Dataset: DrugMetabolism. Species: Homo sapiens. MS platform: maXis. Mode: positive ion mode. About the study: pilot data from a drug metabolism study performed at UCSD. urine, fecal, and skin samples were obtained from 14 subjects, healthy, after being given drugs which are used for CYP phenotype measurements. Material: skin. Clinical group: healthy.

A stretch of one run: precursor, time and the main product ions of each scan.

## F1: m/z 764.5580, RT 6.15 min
peaks <- data.frame(mz_values = c(99.077, 108.083, 115.075, 117.088, 137.105, 157.118, 166.125, 175.134, 195.149, 204.150, 233.175, 262.196, 291.216, 320.239, 337.106, 761.025, 761.568, 762.586),
  intensity_values = c(34, 48, 23, 92, 28, 31, 66, 80, 49, 47, 92, 40, 43, 23, 23, 25, 100, 50))

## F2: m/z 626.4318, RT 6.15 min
peaks <- data.frame(mz_values = c(541.006, 622.034, 623.031, 623.416, 624.033, 626.430),
  intensity_values = c(5, 4, 100, 5, 26, 29))

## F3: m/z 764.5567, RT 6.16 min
peaks <- data.frame(mz_values = c(99.077, 101.093, 108.082, 115.072, 117.087, 137.104, 157.119, 166.127, 175.132, 195.150, 204.153, 233.177, 262.196, 291.216, 349.262, 761.574, 762.579, 763.037),
  intensity_values = c(42, 33, 53, 45, 90, 58, 30, 39, 100, 19, 60, 92, 51, 28, 21, 68, 37, 23))

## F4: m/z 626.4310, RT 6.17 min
peaks <- data.frame(mz_values = c(133.084, 541.010, 622.027, 623.031, 623.417, 624.033, 626.428),
  intensity_values = c(4, 4, 5, 100, 5, 27, 24))

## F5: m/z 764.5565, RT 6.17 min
peaks <- data.frame(mz_values = c(99.077, 101.093, 108.083, 115.073, 117.088, 137.104, 157.120, 166.127, 175.132, 195.150, 204.154, 233.175, 262.196, 291.218, 320.237, 425.313, 761.573, 762.574),
  intensity_values = c(23, 15, 41, 21, 73, 34, 29, 35, 100, 24, 32, 92, 32, 54, 16, 14, 27, 14))

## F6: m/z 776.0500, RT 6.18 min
peaks <- data.frame(mz_values = c(115.073, 117.088, 157.101, 157.119, 175.132, 186.124, 215.144, 233.174, 244.166, 273.187, 302.208, 331.224, 389.252, 447.296, 505.336, 563.376, 621.418, 679.453),
  intensity_values = c(45, 85, 47, 46, 92, 100, 87, 52, 82, 86, 45, 48, 56, 69, 55, 43, 77, 38))

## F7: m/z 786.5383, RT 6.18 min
peaks <- data.frame(mz_values = c(87.040, 101.093, 115.072, 117.089, 157.124, 175.132, 177.117, 365.140, 389.265, 588.536, 782.576, 783.041, 783.589, 783.868, 784.061, 784.208, 784.579, 786.537),
  intensity_values = c(2, 2, 2, 3, 2, 2, 1, 1, 2, 2, 3, 2, 7, 3, 5, 2, 5, 100))

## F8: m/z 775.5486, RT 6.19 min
peaks <- data.frame(mz_values = c(99.077, 117.088, 157.101, 175.132, 185.114, 186.123, 215.145, 233.175, 244.165, 273.186, 302.208, 389.253, 447.292, 505.335, 563.378, 621.419, 679.463, 775.542),
  intensity_values = c(32, 87, 37, 76, 27, 98, 100, 55, 98, 91, 60, 51, 54, 40, 44, 44, 37, 46))

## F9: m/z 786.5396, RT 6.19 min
peaks <- data.frame(mz_values = c(117.087, 175.131, 186.120, 235.159, 244.167, 273.188, 302.209, 389.252, 447.291, 621.422, 679.455, 737.504, 783.059, 783.530, 783.589, 784.055, 784.565, 786.539),
  intensity_values = c(2, 2, 1, 1, 1, 1, 1, 2, 2, 1, 1, 1, 1, 2, 3, 4, 6, 100))

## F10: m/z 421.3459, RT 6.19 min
peaks <- data.frame(mz_values = c(121.097, 149.022, 161.096, 173.125, 175.147, 180.988, 191.176, 215.184, 217.157, 218.164, 229.162, 232.182, 239.151, 243.172, 283.172, 311.239, 403.336, 421.350),
  intensity_values = c(9, 42, 6, 12, 18, 21, 8, 6, 100, 18, 6, 6, 9, 14, 6, 6, 8, 97))

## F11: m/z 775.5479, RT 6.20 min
peaks <- data.frame(mz_values = c(99.076, 117.088, 157.102, 157.120, 175.131, 186.123, 215.144, 233.175, 244.166, 273.187, 302.207, 331.228, 389.255, 447.294, 505.335, 563.380, 621.417, 679.461),
  intensity_values = c(32, 68, 32, 30, 47, 100, 68, 41, 84, 75, 66, 35, 34, 38, 35, 37, 30, 30))

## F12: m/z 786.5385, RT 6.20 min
peaks <- data.frame(mz_values = c(117.088, 157.102, 175.131, 215.142, 244.166, 273.185, 389.253, 447.294, 505.335, 588.539, 679.460, 775.544, 783.544, 783.592, 784.066, 784.209, 784.566, 786.538),
  intensity_values = c(2, 1, 1, 1, 1, 1, 1, 2, 2, 1, 1, 1, 2, 3, 6, 1, 5, 100))
